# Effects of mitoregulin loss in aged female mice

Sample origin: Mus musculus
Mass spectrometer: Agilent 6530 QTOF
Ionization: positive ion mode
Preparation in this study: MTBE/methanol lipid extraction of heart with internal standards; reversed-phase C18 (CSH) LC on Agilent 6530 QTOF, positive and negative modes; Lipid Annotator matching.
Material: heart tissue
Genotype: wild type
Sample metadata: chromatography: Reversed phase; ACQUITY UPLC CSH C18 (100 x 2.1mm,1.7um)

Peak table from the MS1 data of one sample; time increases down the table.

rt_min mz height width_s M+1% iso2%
1.11 376.761 7.0e3 20 - -
1.11 478.976 6.9e3 18 - -
1.11 470.794 6.3e3 17 - -
1.11 432.783 5.3e3 4 - -
1.11 742.420 3.9e3 11 - -
1.11 492.802 3.1e3 21 - -
1.11 274.183 2.9e3 8 - -
1.11 864.557 2.7e3 9 - -
1.11 477.806 2.5e3 14 - -
1.11 297.111 2.4e3 3 - -
1.11 373.996 2.3e3 10 - -
1.11 426.319 2.1e3 4 - -
1.11 518.851 2.0e3 14 - -
1.11 484.324 2.0e3 11 - -
1.11 799.504 1.8e3 5 - -
1.12 739.973 2.3e4 13 86 -
1.12 334.480 1.6e4 14 36 -
1.12 498.324 1.3e4 13 93 -
1.12 446.640 1.3e4 13 - -
1.12 328.210 8.5e3 16 - -
1.12 628.389 7.8e3 38 - -
1.12 186.058 6.2e3 15 - -
1.12 454.815 6.2e3 8 72 -
1.12 448.285 5.0e3 23 - -
1.12 534.835 4.3e3 11 74 -
1.12 908.620 3.6e3 11 61 -
1.12 647.438 3.5e3 16 - -
1.12 341.089 3.3e3 6 - -
1.12 335.231 2.7e3 6 - -
1.13 344.209 2.1e4 21 - -
1.13 299.121 2.0e4 8 21 -
1.13 924.615 1.4e4 10 58 -
1.13 669.456 1.0e4 23 - -
1.13 360.577 6.8e3 11 67 -
1.13 785.479 4.2e3 9 48 -
1.13 370.742 4.0e3 13 - -
1.13 616.334 3.8e3 9 - -
1.13 446.975 3.5e3 12 - -
1.13 309.213 3.1e3 6 - -
1.13 308.879 2.9e3 6 - -
